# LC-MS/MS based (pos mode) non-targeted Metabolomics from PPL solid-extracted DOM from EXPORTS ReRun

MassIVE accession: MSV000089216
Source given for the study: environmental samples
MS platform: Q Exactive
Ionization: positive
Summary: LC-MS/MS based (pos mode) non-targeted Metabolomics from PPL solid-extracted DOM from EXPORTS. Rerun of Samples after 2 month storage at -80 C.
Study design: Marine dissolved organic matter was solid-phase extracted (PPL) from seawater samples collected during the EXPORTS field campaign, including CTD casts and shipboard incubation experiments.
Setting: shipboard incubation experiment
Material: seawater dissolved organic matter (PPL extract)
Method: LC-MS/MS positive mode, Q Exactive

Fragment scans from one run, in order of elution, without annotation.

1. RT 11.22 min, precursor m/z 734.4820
low (0-10%): 57.0707, 162.9791, 184.1652, 218.0815, 294.2251, 340.9037, 403.2904, 472.8859, 552.1511 | mid (10-30%): 147.1859, 218.1069 | high (30-70%): 185.1593 | top (70-100%): 74.0970, 183.1623

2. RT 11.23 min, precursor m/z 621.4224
mid (10-30%): 147.1857, 185.1595 | high (30-70%): 183.1623 | top (70-100%): 74.0970

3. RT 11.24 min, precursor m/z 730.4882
low (0-10%): 292.2281, 294.2270, 401.2960, 403.2908 | mid (10-30%): 147.1857, 185.1594 | top (70-100%): 74.0971, 183.1623

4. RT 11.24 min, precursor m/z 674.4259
low (0-10%): 52.9771, 85.8954, 113.0454, 147.1856, 157.2007, 205.1864, 238.1687, 284.1856 | mid (10-30%): 185.1590, 217.2310, 303.3196 | high (30-70%): 183.1621, 217.2570 | top (70-100%): 74.0970

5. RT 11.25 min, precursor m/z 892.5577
low (0-10%): 148.1490, 325.0442, 465.0036 | mid (10-30%): 147.1854, 185.1589, 292.2265, 401.2945, 403.2887 | top (70-100%): 74.0970, 183.1623

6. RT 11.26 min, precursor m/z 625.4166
low (0-10%): 75.1006, 147.1532, 147.1857, 193.0510, 241.9656, 303.3229 | mid (10-30%): 183.1628, 217.8354 | high (30-70%): 185.1591 | top (70-100%): 74.0970

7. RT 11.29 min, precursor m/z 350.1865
low (0-10%): 80.9483, 206.9069, 235.2204, 303.3297 | mid (10-30%): 96.0787 | high (30-70%): 132.0551 | top (70-100%): 74.0970

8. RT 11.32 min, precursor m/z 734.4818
low (0-10%): 303.3058, 377.0555, 422.4738, 512.6053 | mid (10-30%): 147.1850, 303.3418 | high (30-70%): 183.1622, 185.1593, 217.2632 | top (70-100%): 74.0970

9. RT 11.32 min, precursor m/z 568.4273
low (0-10%): 57.0706, 96.0795, 303.3404, 413.8451 | mid (10-30%): 132.0551 | top (70-100%): 74.0970

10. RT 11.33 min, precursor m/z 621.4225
low (0-10%): 291.7299, 303.3084, 303.3419 | mid (10-30%): 147.1855, 185.1591 | high (30-70%): 183.1622 | top (70-100%): 74.0970

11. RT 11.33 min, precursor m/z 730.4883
low (0-10%): 65.8925, 170.9212, 303.3358 | mid (10-30%): 147.1852, 185.1583 | top (70-100%): 74.0970, 183.1622

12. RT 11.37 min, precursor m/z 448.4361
low (0-10%): 57.0705, 80.9485, 231.9073, 290.0445, 303.3255, 406.1920 | mid (10-30%): 217.2480, 217.2756 | top (70-100%): 74.0971

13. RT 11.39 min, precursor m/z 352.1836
low (0-10%): 66.9684, 102.9464, 204.1180, 208.0936, 303.3246 | mid (10-30%): 80.9483, 90.9771, 96.0791, 134.0525 | high (30-70%): 132.0546, 217.7581 | top (70-100%): 74.0970

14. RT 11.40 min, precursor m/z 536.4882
low (0-10%): 56.0319, 56.0358, 80.9484, 213.2473, 241.1353, 257.1862, 283.3316, 289.2090, 303.3098, 303.3480, 476.8941 | mid (10-30%): 57.0706 | high (30-70%): 217.1464 | top (70-100%): 74.0970

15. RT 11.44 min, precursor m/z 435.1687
low (0-10%): 82.9456, 116.0359, 219.1181, 265.2328, 311.9237, 355.2799 | mid (10-30%): 57.0706, 80.9483, 219.1435 | top (70-100%): 74.0970

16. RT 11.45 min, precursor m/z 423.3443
low (0-10%): 90.9774, 129.9866, 197.8681, 201.8503, 211.0224, 231.0904, 290.7161, 365.7394 | mid (10-30%): 74.0969, 80.9483, 82.9454, 303.3225 | high (30-70%): 217.0929 | top (70-100%): 423.3430

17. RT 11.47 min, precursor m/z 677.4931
low (0-10%): 57.0704, 148.9552, 257.9844, 303.3138, 303.3477, 347.2964, 517.1932, 637.0353 | top (70-100%): 74.0970

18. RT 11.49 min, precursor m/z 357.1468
low (0-10%): 287.0074, 299.7274, 300.9161, 303.3362 | mid (10-30%): 74.0969, 91.0577, 219.2665 | top (70-100%): 357.1473

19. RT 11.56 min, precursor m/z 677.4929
low (0-10%): 118.8562, 232.9290, 281.2020, 303.3200, 305.2937, 378.2282, 380.0021, 501.9114 | mid (10-30%): 217.0203, 306.2798 | top (70-100%): 74.0970

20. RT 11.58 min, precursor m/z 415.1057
low (0-10%): 56.0195, 57.9489, 90.9770, 117.0545, 226.9924, 303.3249 | mid (10-30%): 80.9482, 82.9454 | top (70-100%): 357.1475

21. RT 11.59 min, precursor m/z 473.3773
low (0-10%): 57.0705, 64.9399, 218.1325, 218.1591, 269.9179, 284.0488, 303.3179, 303.3507 | mid (10-30%): 80.9482, 357.1457 | top (70-100%): 74.0970

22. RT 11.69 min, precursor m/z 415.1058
low (0-10%): 82.9453, 90.9770, 146.0751, 192.8049, 269.8064, 303.3268 | mid (10-30%): 80.9485 | top (70-100%): 357.1471

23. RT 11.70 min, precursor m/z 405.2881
low (0-10%): 80.9482, 146.8744, 185.1589, 265.8533, 296.8883, 368.3286 | mid (10-30%): 82.9451, 303.3189 | top (70-100%): 74.0971

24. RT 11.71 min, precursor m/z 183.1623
low (0-10%): 57.0706, 72.9377, 90.9481, 97.9689, 159.9693 | mid (10-30%): 113.9639, 131.9744 | top (70-100%): 74.0970

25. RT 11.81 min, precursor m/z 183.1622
low (0-10%): 56.9429, 57.0705, 72.9377, 90.9481, 97.9691, 141.9592, 159.9695, 175.9771 | mid (10-30%): 113.9639, 131.9740 | top (70-100%): 74.0970

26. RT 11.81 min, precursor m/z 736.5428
low (0-10%): 327.0777, 383.1395, 439.2032, 551.3279, 607.3917 | mid (10-30%): 57.0706, 495.2658 | top (70-100%): 74.0970

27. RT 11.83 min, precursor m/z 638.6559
low (0-10%): 57.0706, 561.2695 | mid (10-30%): 281.2942, 299.3054, 303.3293, 309.3251, 327.3373, 565.5668 | high (30-70%): 74.0971 | top (70-100%): 282.2792, 310.3104

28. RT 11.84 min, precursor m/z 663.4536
low (0-10%): 55.0284, 74.0969, 80.9483, 90.9771, 129.9879, 251.0477, 607.3896, 656.4602 | high (30-70%): 57.0706, 327.0779, 383.1408, 551.3290 | top (70-100%): 439.2033, 495.2662

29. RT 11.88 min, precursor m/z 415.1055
low (0-10%): 90.9772, 123.9288, 157.9008, 164.0358, 294.0206, 303.3226 | mid (10-30%): 80.9483, 82.9454 | top (70-100%): 357.1463

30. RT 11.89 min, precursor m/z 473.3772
low (0-10%): 57.0706, 77.9153, 82.9451, 372.3307, 408.3802 | mid (10-30%): 80.9482 | high (30-70%): 357.1463 | top (70-100%): 74.0970

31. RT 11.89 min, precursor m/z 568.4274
low (0-10%): 103.9394, 112.8431, 529.9161 | mid (10-30%): 129.9876 | top (70-100%): 74.0970

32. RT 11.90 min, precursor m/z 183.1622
low (0-10%): 56.9429, 57.0705, 72.9377, 97.9688, 141.9595, 154.9894, 159.9686 | mid (10-30%): 131.9745 | high (30-70%): 113.9638 | top (70-100%): 74.0970

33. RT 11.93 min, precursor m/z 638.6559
low (0-10%): 50.9349, 57.0707, 81.0350, 303.3386, 498.8912 | mid (10-30%): 281.2953, 299.3057, 309.3267, 327.3361, 565.5652 | high (30-70%): 74.0970, 217.9088 | top (70-100%): 282.2787, 310.3102

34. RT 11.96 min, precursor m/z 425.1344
low (0-10%): 116.0887, 121.9507, 303.3193, 347.3650 | top (70-100%): 357.1472

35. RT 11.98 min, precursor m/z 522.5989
low (0-10%): 57.0705, 58.0654, 71.0862, 119.8614, 150.8923, 270.3137, 298.3468 | mid (10-30%): 74.0971 | top (70-100%): 522.5974

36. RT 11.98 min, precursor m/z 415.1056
low (0-10%): 73.0470, 90.9774, 339.6813 | mid (10-30%): 80.9485, 82.9453, 303.3355 | top (70-100%): 357.1468

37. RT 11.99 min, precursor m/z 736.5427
low (0-10%): 51.9427, 57.0736, 70.9152, 97.0364, 142.1585, 303.3438, 357.1470, 439.2023, 495.2616, 551.3272, 607.3929 | mid (10-30%): 57.0707, 218.0838 | top (70-100%): 74.0970

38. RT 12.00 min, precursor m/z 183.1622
low (0-10%): 56.9429, 77.9454, 97.9688 | mid (10-30%): 57.0705, 72.9379, 131.9742, 159.9693 | high (30-70%): 113.9639 | top (70-100%): 74.0970

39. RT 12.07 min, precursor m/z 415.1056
low (0-10%): 104.1318, 119.1028, 121.1012, 246.9102, 400.9455 | mid (10-30%): 82.9453 | high (30-70%): 80.9484 | top (70-100%): 357.1468

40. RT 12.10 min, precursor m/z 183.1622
low (0-10%): 56.9428, 57.0706, 70.0480, 72.9377, 100.0843, 141.9594, 154.9891 | mid (10-30%): 131.9741, 159.9690 | high (30-70%): 113.9640 | top (70-100%): 74.0970

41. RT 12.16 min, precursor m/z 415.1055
low (0-10%): 76.0864, 89.9040, 90.9766, 91.0581, 104.9824, 303.3388 | mid (10-30%): 80.9484, 82.9453 | top (70-100%): 357.1469

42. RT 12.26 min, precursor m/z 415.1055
low (0-10%): 82.9453, 114.9544, 197.8476, 303.3228, 388.3784 | mid (10-30%): 80.9483 | top (70-100%): 357.1469

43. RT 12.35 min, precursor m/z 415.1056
low (0-10%): 74.0970, 90.9768, 93.0403, 303.3405 | mid (10-30%): 80.9483, 82.9453 | high (30-70%): 217.0919 | top (70-100%): 357.1468

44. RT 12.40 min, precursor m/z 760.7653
low (0-10%): 69.0707, 80.9483, 83.0862, 129.9887, 158.9638, 303.3238, 352.8939, 406.4068, 724.1573 | mid (10-30%): 74.0972, 90.9773, 216.9226, 226.9518 | top (70-100%): 142.1592

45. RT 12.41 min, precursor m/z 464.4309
low (0-10%): 258.8224, 417.6974 | mid (10-30%): 57.0705, 303.3272, 357.1482 | top (70-100%): 74.0970

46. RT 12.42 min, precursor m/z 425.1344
low (0-10%): 111.9217, 136.8721, 303.3353, 357.0960, 388.0783, 398.1729 | mid (10-30%): 217.0206, 217.0478 | top (70-100%): 357.1470

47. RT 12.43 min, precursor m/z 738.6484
low (0-10%): 63.0468, 74.0971, 80.9486, 219.1047, 303.3369 | mid (10-30%): 219.0785 | high (30-70%): 457.3767 | top (70-100%): 738.6487

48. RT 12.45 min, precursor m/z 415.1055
low (0-10%): 90.9777, 99.0796, 127.9977, 199.9523, 203.9938, 303.3222, 303.3567, 398.1751 | mid (10-30%): 82.9452 | high (30-70%): 80.9483 | top (70-100%): 357.1470

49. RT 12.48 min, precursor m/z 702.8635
low (0-10%): 50.0049, 80.9484, 89.0598, 105.9688, 129.9876 | mid (10-30%): 303.3277 | high (30-70%): 158.9640, 217.0919 | top (70-100%): 90.9772, 226.9517

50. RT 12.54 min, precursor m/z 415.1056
low (0-10%): 90.9771, 218.9203, 303.3332, 398.1746 | mid (10-30%): 80.9485, 82.9451 | top (70-100%): 357.1469

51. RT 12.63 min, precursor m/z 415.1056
low (0-10%): 90.9771, 91.0580, 217.2284, 303.3125, 303.3468, 307.0560 | mid (10-30%): 80.9483, 82.9455, 217.2539 | top (70-100%): 357.1472

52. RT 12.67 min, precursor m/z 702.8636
low (0-10%): 72.8796, 129.9879, 226.9272, 226.9769, 255.0756, 303.3209, 505.7827, 507.1509, 605.6648 | high (30-70%): 90.9771, 158.9642 | top (70-100%): 226.9516

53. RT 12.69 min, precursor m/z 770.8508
low (0-10%): 84.9642, 93.0750, 663.8172 | mid (10-30%): 224.1100, 362.9255 | high (30-70%): 90.9772, 158.9639 | top (70-100%): 226.9514

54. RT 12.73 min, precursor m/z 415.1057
low (0-10%): 90.9771, 204.9702, 224.0390, 398.1728 | mid (10-30%): 80.9483, 82.9451 | top (70-100%): 357.1464

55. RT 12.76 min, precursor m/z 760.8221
low (0-10%): 69.0705, 83.0862, 172.9936, 303.3138, 352.8993, 651.8109 | mid (10-30%): 74.0971, 80.9483, 90.9771, 158.9643, 216.9222, 226.9511 | top (70-100%): 142.1591

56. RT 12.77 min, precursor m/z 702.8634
low (0-10%): 75.1026, 129.9878, 303.3287, 362.9251 | high (30-70%): 158.9640 | top (70-100%): 90.9771, 226.9514

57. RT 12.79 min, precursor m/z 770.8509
low (0-10%): 71.9745, 82.0154, 82.0610, 93.8626, 217.0039, 226.9277, 371.1654 | mid (10-30%): 362.9235 | high (30-70%): 90.9771, 158.9636 | top (70-100%): 226.9514

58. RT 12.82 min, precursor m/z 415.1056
low (0-10%): 90.9771, 161.8785, 276.7982, 344.0551, 398.1691 | mid (10-30%): 80.9483, 82.9451 | top (70-100%): 357.1469

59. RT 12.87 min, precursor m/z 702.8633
low (0-10%): 84.9010, 89.0602, 126.9067, 129.9874, 173.1768, 215.1996, 303.3340, 344.0410, 362.9259, 371.1616 | high (30-70%): 158.9640, 217.2433 | top (70-100%): 90.9771, 226.9513

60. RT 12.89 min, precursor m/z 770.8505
low (0-10%): 58.0020, 129.9877, 161.8234, 294.9400, 362.9235, 740.2233 | mid (10-30%): 371.1612 | high (30-70%): 90.9771, 158.9641 | top (70-100%): 226.9514
